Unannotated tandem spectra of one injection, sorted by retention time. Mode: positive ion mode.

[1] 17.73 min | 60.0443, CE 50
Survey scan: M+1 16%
[60.0443,100]
[43.0178,38]
[42.0338,2]

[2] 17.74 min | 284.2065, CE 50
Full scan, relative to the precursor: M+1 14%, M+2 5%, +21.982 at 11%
[276.5402,79]
[178.0974,73]
[94.8367,100]
[94.2923,89]
[80.5098,74]
[78.0221,71]
[58.9067,88]
[51.3719,86]

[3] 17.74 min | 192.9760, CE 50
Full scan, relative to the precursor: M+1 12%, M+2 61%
[71.4761,90]
[64.6348,86]
[49.6959,73]
[44.1655,100]

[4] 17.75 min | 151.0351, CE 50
[128.0195,35]
[74.1437,28]
[70.6933,25]
[61.3612,25]
[45.0334,100]
[42.9793,25]

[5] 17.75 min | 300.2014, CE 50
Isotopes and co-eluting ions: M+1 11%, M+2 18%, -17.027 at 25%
[119.0686,100]
[106.0243,77]
[102.0858,86]
[95.0018,80]
[68.0630,84]

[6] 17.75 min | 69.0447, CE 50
[69.0447,100]
[41.0042,14]
[40.1012,16]

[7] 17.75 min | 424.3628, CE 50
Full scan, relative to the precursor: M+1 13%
[179.0535,96]
[129.9271,86]
[103.9994,92]
[50.9929,100]

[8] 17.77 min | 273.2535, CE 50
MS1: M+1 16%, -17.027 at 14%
[192.1389,55]
[180.0814,100]
[83.1190,59]

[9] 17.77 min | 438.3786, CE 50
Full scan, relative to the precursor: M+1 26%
[100.3443,81]
[94.8198,93]
[89.0591,100]
[67.9142,83]
[67.6586,80]
[62.5854,80]
[55.0152,79]

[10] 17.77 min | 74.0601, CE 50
[74.0600,6]
[46.0651,100]

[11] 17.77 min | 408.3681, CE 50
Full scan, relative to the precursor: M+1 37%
[241.8810,94]
[220.8199,83]
[196.1626,92]
[101.9092,100]

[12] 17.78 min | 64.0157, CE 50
[62.3226,90]
[62.1677,90]
[57.1851,87]
[55.3138,82]
[51.0799,82]
[50.7514,86]
[50.2798,88]
[48.4552,85]
[46.7566,100]
[46.5534,95]
[44.9385,87]
[41.7712,88]
[41.0655,83]
[40.2112,97]

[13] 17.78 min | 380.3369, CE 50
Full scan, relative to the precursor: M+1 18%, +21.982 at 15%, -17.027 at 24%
[270.9720,93]
[235.4347,87]
[210.4625,100]
[105.5456,80]
[59.4928,83]
[50.6372,81]
[50.2989,85]

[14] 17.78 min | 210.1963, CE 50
[188.1758,88]
[155.9762,84]
[155.8922,100]
[151.0395,87]
[149.9911,88]
[138.9695,90]
[137.1471,94]
[125.1117,92]
[117.0022,89]
[108.9818,91]
[95.0125,98]
[82.9664,87]
[67.9273,87]
[47.0526,85]

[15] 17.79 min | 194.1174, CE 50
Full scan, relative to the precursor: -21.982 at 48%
[194.1178,94]
[135.0439,100]
[107.0493,26]
[67.9736,9]
[58.0653,30]

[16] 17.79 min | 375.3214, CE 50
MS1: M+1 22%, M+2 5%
[278.3370,97]
[253.6326,96]
[136.9046,100]
[104.4243,96]
[64.0181,89]
[52.4170,96]

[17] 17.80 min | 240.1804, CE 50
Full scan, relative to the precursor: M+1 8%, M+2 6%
[167.8955,86]
[132.0664,92]
[89.0601,100]
[66.0137,84]

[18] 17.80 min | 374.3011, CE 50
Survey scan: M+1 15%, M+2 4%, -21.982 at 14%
[318.1096,92]
[294.9411,80]
[243.7415,100]
[169.0575,85]
[99.9087,81]

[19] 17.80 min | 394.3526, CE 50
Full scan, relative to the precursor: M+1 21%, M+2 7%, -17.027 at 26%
[323.2581,99]
[198.8676,90]
[140.1260,92]
[128.2084,100]
[94.8108,97]
[58.2117,85]
[52.2340,89]

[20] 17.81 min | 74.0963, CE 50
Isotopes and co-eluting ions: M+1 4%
[74.0963,100]
[46.0650,11]

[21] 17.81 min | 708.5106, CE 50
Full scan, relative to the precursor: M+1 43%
[607.3931,39]
[551.3261,75]
[495.2653,100]
[439.2041,54]
[383.1417,55]
[327.0771,87]
[171.0818,17]

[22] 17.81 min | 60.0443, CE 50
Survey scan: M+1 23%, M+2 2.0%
[60.0443,100]
[43.0178,34]
[42.0338,2]

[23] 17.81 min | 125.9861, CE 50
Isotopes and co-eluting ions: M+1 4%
[108.0445,100]
[88.4365,66]
[62.7855,68]
[55.1707,71]
[41.8524,77]

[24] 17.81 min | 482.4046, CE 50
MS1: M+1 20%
[452.2102,100]
[182.0584,94]
[95.6479,99]
[72.5379,98]

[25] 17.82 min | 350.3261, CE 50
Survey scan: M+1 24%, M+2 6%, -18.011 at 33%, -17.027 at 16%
[252.5108,90]
[192.5913,100]
[146.7697,94]
[146.0727,91]
[79.4663,82]
[55.7693,98]

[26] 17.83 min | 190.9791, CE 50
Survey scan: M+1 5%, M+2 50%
[98.3509,94]
[54.3184,81]
[49.6292,85]
[44.5153,100]

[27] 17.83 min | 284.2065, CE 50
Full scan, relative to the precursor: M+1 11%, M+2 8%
[271.7444,86]
[217.5888,100]
[152.0785,81]
[106.2204,91]

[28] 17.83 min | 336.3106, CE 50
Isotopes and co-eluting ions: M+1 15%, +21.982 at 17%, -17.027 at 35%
[238.9296,77]
[236.7166,79]
[108.6618,84]
[94.5112,100]
[93.1794,92]
[72.9430,81]
[63.4385,84]
[60.0921,84]

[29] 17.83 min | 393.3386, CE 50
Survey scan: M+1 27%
[322.2519,100]
[265.0599,20]
[251.1686,21]
[111.0234,18]
[106.0322,18]
[87.0388,18]

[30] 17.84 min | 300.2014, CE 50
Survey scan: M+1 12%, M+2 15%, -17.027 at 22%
[109.4742,99]
[94.7801,88]
[94.7661,100]
[65.5769,89]

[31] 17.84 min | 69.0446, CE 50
[69.0447,100]
[61.5201,16]
[45.1768,14]

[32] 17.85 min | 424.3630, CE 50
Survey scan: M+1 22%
[254.6429,94]
[180.9733,85]
[153.8755,83]
[134.7758,100]
[84.9541,88]

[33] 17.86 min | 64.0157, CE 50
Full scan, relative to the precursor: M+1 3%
[61.7231,100]
[58.1048,95]
[48.6926,100]

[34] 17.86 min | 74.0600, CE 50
[74.0600,5]
[46.0650,100]

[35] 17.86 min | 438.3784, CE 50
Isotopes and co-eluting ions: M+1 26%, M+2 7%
[278.5774,99]
[261.0428,98]
[226.3869,94]
[130.4744,100]
[52.8134,92]
[51.7186,91]

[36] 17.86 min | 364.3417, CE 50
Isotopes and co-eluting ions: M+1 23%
[327.3260,88]
[132.1601,100]
[130.8870,83]
[73.0928,94]

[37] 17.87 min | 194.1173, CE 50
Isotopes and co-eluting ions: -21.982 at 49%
[194.1173,79]
[176.0688,10]
[135.0442,100]
[107.0491,20]
[58.0652,41]

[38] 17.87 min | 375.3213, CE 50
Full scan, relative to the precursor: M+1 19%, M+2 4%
[288.5222,91]
[235.5921,88]
[123.2755,93]
[91.9386,100]
[89.3354,95]
[70.1746,89]
[66.0775,87]

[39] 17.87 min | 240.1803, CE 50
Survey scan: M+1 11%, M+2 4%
[160.7744,100]
[98.5520,97]
[79.0397,90]
[64.7909,100]
[58.2459,81]
[50.6545,91]

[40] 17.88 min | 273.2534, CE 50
[180.0802,90]
[167.0726,100]
[131.7871,76]
[62.3631,81]

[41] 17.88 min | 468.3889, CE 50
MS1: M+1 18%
[378.3183,100]
[299.3537,95]
[211.0798,88]
[181.8884,89]

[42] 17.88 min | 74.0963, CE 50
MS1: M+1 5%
[74.0964,100]
[46.0650,11]

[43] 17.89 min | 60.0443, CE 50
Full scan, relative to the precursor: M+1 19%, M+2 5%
[60.0443,100]
[43.0178,39]

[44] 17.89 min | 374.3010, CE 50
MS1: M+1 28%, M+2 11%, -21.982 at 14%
[352.2507,91]
[271.6870,82]
[211.4268,86]
[207.9178,84]
[139.7705,86]
[67.2778,86]
[66.3508,100]
[58.2962,84]
[56.0272,80]
[54.1274,84]
[50.6126,76]

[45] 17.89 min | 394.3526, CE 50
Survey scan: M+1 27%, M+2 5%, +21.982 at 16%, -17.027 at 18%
[338.0422,95]
[138.5872,93]
[75.2692,100]
[68.4277,83]
[58.5943,93]

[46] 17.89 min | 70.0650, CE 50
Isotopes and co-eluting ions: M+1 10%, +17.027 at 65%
[70.0650,100]
[56.3914,16]

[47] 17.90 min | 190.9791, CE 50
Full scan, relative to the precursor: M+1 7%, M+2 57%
[182.3485,77]
[182.0083,73]
[159.4177,71]
[125.0770,85]
[105.9633,100]
[63.1124,94]
[49.4880,75]
[44.1390,70]

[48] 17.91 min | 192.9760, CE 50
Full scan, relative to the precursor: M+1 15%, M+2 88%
[104.0758,74]
[74.6454,91]
[66.0433,100]
[51.8254,77]
[51.4450,86]
[51.0170,86]

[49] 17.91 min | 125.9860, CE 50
[108.0443,100]
[63.2580,88]
[62.5130,88]
[42.3325,73]
[42.2239,90]
[40.5573,76]

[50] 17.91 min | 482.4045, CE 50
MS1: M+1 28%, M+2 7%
[214.0154,56]
[131.7722,53]
[95.2350,60]
[91.7273,61]
[89.0598,100]

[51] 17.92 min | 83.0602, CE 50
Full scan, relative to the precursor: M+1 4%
[83.0603,21]
[42.0338,100]

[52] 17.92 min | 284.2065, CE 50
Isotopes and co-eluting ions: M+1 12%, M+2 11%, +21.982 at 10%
[252.7803,93]
[185.9839,95]
[85.2273,100]

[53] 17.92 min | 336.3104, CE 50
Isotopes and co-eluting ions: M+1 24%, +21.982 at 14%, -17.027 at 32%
[293.9247,100]
[72.5240,90]

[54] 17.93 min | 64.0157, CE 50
[60.3502,94]
[41.7449,100]

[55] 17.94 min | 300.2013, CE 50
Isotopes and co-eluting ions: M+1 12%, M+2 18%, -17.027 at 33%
[97.2493,82]
[96.5694,81]
[91.3937,87]
[87.6171,100]
[52.0736,90]

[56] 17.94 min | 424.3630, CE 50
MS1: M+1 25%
[368.2872,99]
[252.8792,100]
[243.1597,96]
[89.0600,100]

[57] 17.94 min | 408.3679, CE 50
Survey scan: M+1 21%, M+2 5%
[180.8154,85]
[138.1759,100]
[129.0257,69]
[75.9714,72]
[74.8919,76]
[70.9479,75]
[63.9381,84]

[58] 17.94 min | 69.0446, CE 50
[69.0447,100]
[53.6031,16]

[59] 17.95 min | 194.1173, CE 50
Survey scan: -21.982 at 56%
[194.1168,70]
[135.0439,100]
[109.9283,14]
[107.0492,26]
[58.0653,33]

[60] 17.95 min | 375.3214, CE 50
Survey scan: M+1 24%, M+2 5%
[226.0373,100]
[219.0369,84]
[70.4636,81]

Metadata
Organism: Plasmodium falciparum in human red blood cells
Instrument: Thermo Orbitrap Exploris 240
Health: infected
Material: red blood cells
Dose: 41 µM
Time: 8 h
Strain: PfD7-GFP
Sample: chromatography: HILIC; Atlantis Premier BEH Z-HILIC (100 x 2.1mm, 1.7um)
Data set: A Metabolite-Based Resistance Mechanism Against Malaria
